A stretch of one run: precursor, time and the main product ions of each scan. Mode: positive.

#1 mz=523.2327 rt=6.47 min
[81.070,3], [121.028,3], [137.023,5], [177.055,6], [187.076,3], [213.054,14], [299.055,9], [311.054,37], [312.060,7], [323.054,5], [327.049,59], [328.053,7], [339.086,11], [341.064,3], [353.101,4], [363.085,12], [365.102,7], [366.105,6], [381.096,100], [382.100,10], [399.107,26], [400.112,2]

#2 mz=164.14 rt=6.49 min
[72.938,18], [90.948,7], [99.948,1], [107.086,2], [113.964,65], [115.943,2], [131.974,18], [133.953,2], [135.044,2], [135.104,1], [154.990,1], [164.143,100]

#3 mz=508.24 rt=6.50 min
[69.070,8], [195.029,2], [231.065,2], [297.076,3], [299.055,3], [311.055,100], [312.058,35], [313.062,3], [325.070,4], [365.102,4], [367.118,6], [368.121,2], [377.102,2], [379.117,5], [405.133,6], [406.137,3], [421.164,4], [422.168,2], [508.241,16]

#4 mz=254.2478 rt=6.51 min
[55.055,24], [57.071,53], [69.070,80], [71.086,32], [81.070,39], [83.086,100], [86.060,16], [93.070,18], [95.086,31], [97.065,25], [97.101,69], [100.076,32], [107.086,19], [109.101,20], [111.081,22], [111.117,22], [114.092,26], [121.101,27], [135.117,34], [149.132,20], [219.211,20], [254.248,18]

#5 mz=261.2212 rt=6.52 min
[67.055,49], [69.070,22], [79.055,51], [81.070,74], [91.055,22], [93.070,100], [95.086,62], [105.070,22], [107.086,82], [109.101,35], [119.086,25], [121.101,88], [131.085,22], [133.101,26], [135.117,72], [145.101,22], [147.117,23], [149.132,63], [161.132,28], [163.148,42], [243.210,49], [261.221,66]

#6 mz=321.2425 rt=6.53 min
[67.055,28], [69.070,34], [81.070,45], [91.055,19], [93.070,38], [95.086,39], [105.070,39], [107.086,33], [109.101,22], [119.086,35], [121.065,21], [121.101,22], [131.086,28], [133.101,62], [135.117,21], [145.101,23], [147.117,53], [149.096,19], [159.117,23], [173.132,18], [257.189,22], [275.200,100]

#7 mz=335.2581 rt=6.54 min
[57.034,31], [67.055,72], [69.070,22], [79.055,28], [81.070,100], [91.055,15], [93.070,46], [95.086,98], [105.070,16], [107.086,39], [109.101,47], [119.086,18], [121.101,41], [123.117,18], [133.101,21], [135.117,43], [147.117,15], [149.132,31], [161.132,17], [163.148,15], [261.221,23], [335.258,24]

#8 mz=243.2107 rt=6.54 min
[67.055,14], [81.070,18], [91.055,12], [95.086,20], [105.070,14], [107.086,11], [109.101,20], [119.086,16], [121.101,24], [131.086,21], [133.101,25], [135.117,19], [145.101,27], [147.117,32], [149.132,11], [159.117,23], [161.132,41], [173.132,33], [175.148,9], [187.148,24], [201.164,11], [243.211,100]

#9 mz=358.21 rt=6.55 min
[109.101,2], [135.117,3], [165.018,100], [166.021,12], [167.034,11], [183.029,30], [184.032,3], [233.081,2], [358.209,4]

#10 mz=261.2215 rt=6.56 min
[67.055,54], [69.071,20], [79.055,54], [81.070,80], [91.055,22], [93.070,100], [95.086,64], [105.070,23], [107.086,78], [109.101,34], [119.086,27], [121.101,86], [131.086,20], [133.101,22], [135.117,67], [145.101,25], [147.117,22], [149.133,54], [161.132,25], [163.148,38], [243.211,40], [261.221,46]

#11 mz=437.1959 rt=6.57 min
[69.070,5], [107.049,100], [108.053,4], [123.044,13], [151.039,6], [153.054,7], [177.018,13], [179.034,9], [191.034,12], [193.049,3], [195.029,29], [197.044,4], [207.029,2], [219.065,4], [233.081,3], [245.080,3], [267.065,8], [275.164,4], [285.075,4], [301.143,12], [313.070,21], [315.086,9]

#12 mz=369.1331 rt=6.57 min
[107.049,100], [108.053,3], [123.044,16], [151.039,18], [177.018,31], [191.034,12], [195.029,61], [196.032,2], [207.029,4], [207.101,11], [233.081,33], [251.091,6], [267.065,10], [285.076,2], [313.070,7]

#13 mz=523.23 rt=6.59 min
[59.050,4], [107.049,3], [121.065,6], [147.044,5], [189.018,100], [190.021,5], [203.034,2], [207.029,39], [215.034,4], [309.076,45], [310.079,5], [311.055,63], [312.059,7], [327.050,66], [328.054,6], [367.078,2], [367.121,2], [381.097,15], [399.108,27], [400.110,3]

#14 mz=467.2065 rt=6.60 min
[89.060,21], [107.049,100], [108.053,6], [123.044,11], [133.086,7], [151.039,8], [177.018,14], [181.050,15], [191.034,11], [195.029,28], [207.029,51], [207.101,14], [225.039,18], [233.081,34], [237.039,4], [251.091,7], [267.065,7], [285.075,4], [297.076,5], [313.071,23], [325.070,4], [343.083,6]

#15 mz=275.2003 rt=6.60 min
[67.055,22], [69.070,21], [79.055,23], [81.070,35], [83.086,20], [91.055,38], [93.070,37], [95.086,31], [105.070,67], [107.086,37], [109.101,19], [119.086,72], [121.101,30], [131.086,28], [133.101,100], [145.101,39], [147.117,52], [149.096,47], [159.117,26], [163.112,26], [239.179,20], [275.200,97]

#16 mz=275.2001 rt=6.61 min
[55.055,25], [67.055,32], [69.070,21], [79.055,30], [81.070,40], [83.086,22], [91.055,41], [93.070,46], [95.086,36], [105.070,74], [107.086,45], [109.101,21], [119.086,73], [121.101,33], [131.085,28], [133.101,100], [145.101,42], [147.117,47], [149.096,44], [159.117,26], [163.111,28], [275.200,78]

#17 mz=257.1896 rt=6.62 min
[67.055,15], [81.070,17], [95.086,17], [107.086,14], [117.070,14], [119.086,18], [131.085,29], [133.101,23], [145.101,100], [157.101,22], [159.117,39], [169.101,16], [171.117,28], [173.096,21], [173.132,16], [175.112,14], [183.117,19], [187.112,13], [197.132,22], [213.163,18], [239.179,51], [257.190,64]

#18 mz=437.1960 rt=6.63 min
[63.906,7], [69.070,6], [107.049,100], [108.053,5], [123.044,12], [123.117,3], [151.039,6], [153.054,7], [177.018,20], [179.034,9], [189.164,3], [191.034,13], [195.029,28], [219.065,3], [233.081,3], [245.081,3], [267.065,9], [275.165,4], [285.075,4], [301.144,12], [313.071,22], [315.086,8]

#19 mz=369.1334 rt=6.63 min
[107.049,100], [108.053,3], [121.065,3], [123.044,16], [151.039,17], [165.018,2], [177.018,30], [191.034,14], [195.029,79], [196.032,3], [207.029,5], [207.101,10], [231.065,10], [233.081,32], [249.076,14], [251.091,8], [267.064,11], [285.075,2], [297.076,3], [313.071,6]

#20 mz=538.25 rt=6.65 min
[73.065,4], [299.055,9], [300.059,3], [311.055,3], [323.055,6], [339.086,46], [340.090,12], [341.065,71], [342.069,19], [353.101,8], [354.105,3], [355.081,41], [356.085,11], [363.086,8], [364.091,3], [381.096,9], [382.103,3], [395.113,6], [396.115,2], [413.123,100], [414.126,42], [415.128,3]

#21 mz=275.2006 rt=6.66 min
[67.055,20], [69.070,28], [79.055,20], [81.070,36], [83.086,19], [91.055,35], [93.070,35], [95.086,30], [105.070,64], [107.086,40], [109.101,17], [119.086,61], [121.101,23], [131.085,23], [133.101,83], [145.101,37], [147.117,49], [149.096,40], [159.117,25], [163.112,25], [257.190,18], [275.200,100]

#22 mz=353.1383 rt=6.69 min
[63.910,4], [81.070,2], [107.049,7], [121.065,23], [177.018,62], [178.021,3], [195.029,100], [196.032,4], [203.033,3], [233.080,52], [234.083,3], [251.091,9], [297.075,19], [298.079,2]

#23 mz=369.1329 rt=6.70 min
[73.065,6], [85.065,6], [107.049,11], [121.065,15], [135.080,15], [137.059,4], [165.018,15], [177.018,55], [183.029,4], [189.018,16], [189.054,6], [191.034,6], [195.029,95], [203.034,9], [207.029,5], [231.065,95], [232.068,4], [233.081,9], [249.075,100], [250.079,5], [267.086,12], [297.075,19]

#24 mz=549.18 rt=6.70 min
[181.052,40], [197.047,15], [299.055,47], [304.995,15], [307.011,31], [333.063,20], [343.047,29], [351.074,33], [359.043,38], [361.057,79], [365.100,33], [369.084,60], [379.071,43], [399.074,19], [425.052,20], [443.063,14], [451.102,15], [453.121,43], [479.099,27], [480.109,17], [481.115,100], [549.180,18]

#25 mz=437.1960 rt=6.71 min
[69.070,7], [81.070,4], [107.049,6], [123.044,8], [137.060,41], [177.018,38], [179.034,10], [191.033,5], [195.029,100], [196.032,5], [197.045,4], [203.033,3], [205.050,4], [219.065,6], [233.081,5], [245.081,7], [295.060,9], [301.143,26], [313.070,95], [314.074,11], [315.086,14], [355.117,4]

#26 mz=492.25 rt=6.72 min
[107.049,3], [121.065,4], [123.044,6], [137.060,33], [147.044,3], [165.018,3], [177.018,32], [191.034,3], [195.029,100], [203.033,6], [231.065,37], [233.080,81], [247.060,6], [249.075,58], [251.091,17], [267.086,7], [295.060,9], [297.075,20], [301.143,3], [313.070,100], [351.122,6], [369.133,24]

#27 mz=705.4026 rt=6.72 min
[347.094,5], [543.350,94], [544.354,12], [705.402,100]

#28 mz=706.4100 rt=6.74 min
[347.096,6], [543.351,100], [544.354,54], [545.358,5], [706.406,69]

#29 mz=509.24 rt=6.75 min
[311.055,27], [312.058,39], [313.061,9], [327.050,66], [328.053,100], [329.055,26], [384.116,4]

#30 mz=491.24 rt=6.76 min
[81.070,3], [109.101,6], [121.029,3], [147.044,4], [189.018,4], [195.028,5], [231.064,6], [247.060,24], [255.065,4], [265.070,7], [295.060,26], [296.063,3], [297.075,3], [297.112,4], [299.054,4], [311.055,100], [312.058,74], [313.061,19], [315.122,4], [349.106,17], [367.118,14], [368.121,5]

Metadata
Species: Euphorbiaceae
Mass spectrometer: Q-Exactive Plus
Preparation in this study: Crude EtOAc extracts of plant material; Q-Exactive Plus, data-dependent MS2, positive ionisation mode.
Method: Q-Exactive Plus, ddMS2, positive mode
Extract: ethyl acetate
Material: plant crude extract
Setting: New Caledonia
Study: New Caledonian Euphorbiaceae part1
Repository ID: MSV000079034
